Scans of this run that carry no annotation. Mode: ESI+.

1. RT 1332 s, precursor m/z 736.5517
	212.1391/18
	246.1874/29
	255.1777/30
	290.2026/42
	344.2475/104
	344.2747/104
	345.2529/87
	353.2228/58
	361.2836/502
	362.2918/240
	363.2848/59
	379.2493/109
	379.2961/834
	380.2962/1000
	389.1457/25
	407.1577/138
	579.2764/45
	609.2805/15

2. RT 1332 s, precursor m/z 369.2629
	91.0500/96
	137.0342/101
	151.0115/159
	165.0277/130
	167.0609/129
	167.0663/56
	173.1381/76
	181.0545/194
	181.0830/116
	193.0575/80
	195.0619/121
	211.0631/1000
	229.0811/87
	240.0621/234
	266.1374/294
	279.2166/144
	333.1725/499
	351.1775/108

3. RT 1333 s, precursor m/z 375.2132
	73.0478/59
	86.0604/16
	137.0983/61
	169.0603/90
	187.0668/107
	187.0768/47
	199.0747/244
	217.0762/178
	217.0871/51
	245.0727/81
	252.9655/83
	253.9670/221
	254.9654/55
	268.9957/255
	340.2478/80
	357.2232/294
	375.2110/1000

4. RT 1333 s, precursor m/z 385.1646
	56.9447/144
	70.9600/120
	95.0830/139
	126.9504/161
	134.9941/166
	150.9850/117
	157.0958/239
	172.1090/125
	225.0237/643
	227.0269/215
	227.0397/860
	238.0431/73
	239.0397/368
	242.1539/1000
	242.1716/148
	256.0346/533
	257.0552/229
	349.1549/800

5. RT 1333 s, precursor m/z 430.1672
	55.9430/85
	140.9632/135
	169.0374/148
	171.0175/149
	210.8984/165
	211.0552/110
	226.0325/114
	227.0385/1000
	231.0353/115
	255.0319/182
	270.8684/187
	272.0158/125
	272.0378/375
	309.0940/800
	322.2296/204
	355.0700/214
	366.1572/798
	389.1783/299

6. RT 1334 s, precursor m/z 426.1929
	168.9960/97
	179.0136/80
	181.0007/94
	209.0229/187
	223.0418/126
	225.0166/187
	227.0360/1000
	228.0521/90
	237.0239/123
	238.0306/130
	239.0450/123
	244.0452/117
	245.0438/94
	255.0305/87
	349.1445/529
	367.1525/607
	367.1746/200
	385.1638/273

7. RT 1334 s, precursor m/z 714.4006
	227.0364/722
	228.0390/216
	257.0482/193
	332.1503/329
	349.1393/281
	366.1510/346
	367.1606/619
	385.1677/884
	386.1612/266
	412.1474/198
	413.1717/275
	524.2659/258
	538.2444/279
	556.2618/160
	557.2743/284
	587.2505/219
	587.2834/1000
	696.4034/258

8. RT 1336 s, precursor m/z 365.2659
	98.9743/22
	179.0820/29
	237.0000/67
	365.2669/1000

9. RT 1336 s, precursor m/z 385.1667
	81.0377/52
	95.0877/38
	125.0067/22
	126.9884/22
	143.0847/46
	150.9831/47
	159.0145/24
	172.0884/177
	205.1583/28
	227.0295/218
	227.0405/437
	237.0152/119
	242.1537/1000
	349.1485/361

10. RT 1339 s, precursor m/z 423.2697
	196.1476/279
	225.0420/896
	280.2278/1000

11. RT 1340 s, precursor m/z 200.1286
	55.0610/105
	55.9363/439
	71.9304/161
	72.9395/364
	84.0838/499
	86.0971/44
	89.9378/135
	97.9683/47
	112.9544/50
	114.0866/152
	126.0870/319
	182.1117/192
	200.1271/1000

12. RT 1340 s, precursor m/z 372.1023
	73.0488/350
	74.0468/101
	178.9697/76
	179.9678/65
	207.0273/105
	248.9754/77
	249.9860/320
	250.9579/70
	250.9712/236
	251.9654/351
	251.9810/109
	266.0226/211
	266.9987/500
	268.0004/1000
	282.0580/217
	327.1714/58
	340.0383/60
	356.0731/532

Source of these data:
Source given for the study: vinegar
Instrument: Agilent 5977B,  TripleTOF5600
Material: commercial vinegar
Title: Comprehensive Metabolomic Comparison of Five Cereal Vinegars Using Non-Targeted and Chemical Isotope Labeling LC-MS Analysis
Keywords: GC-MS, LC-MS
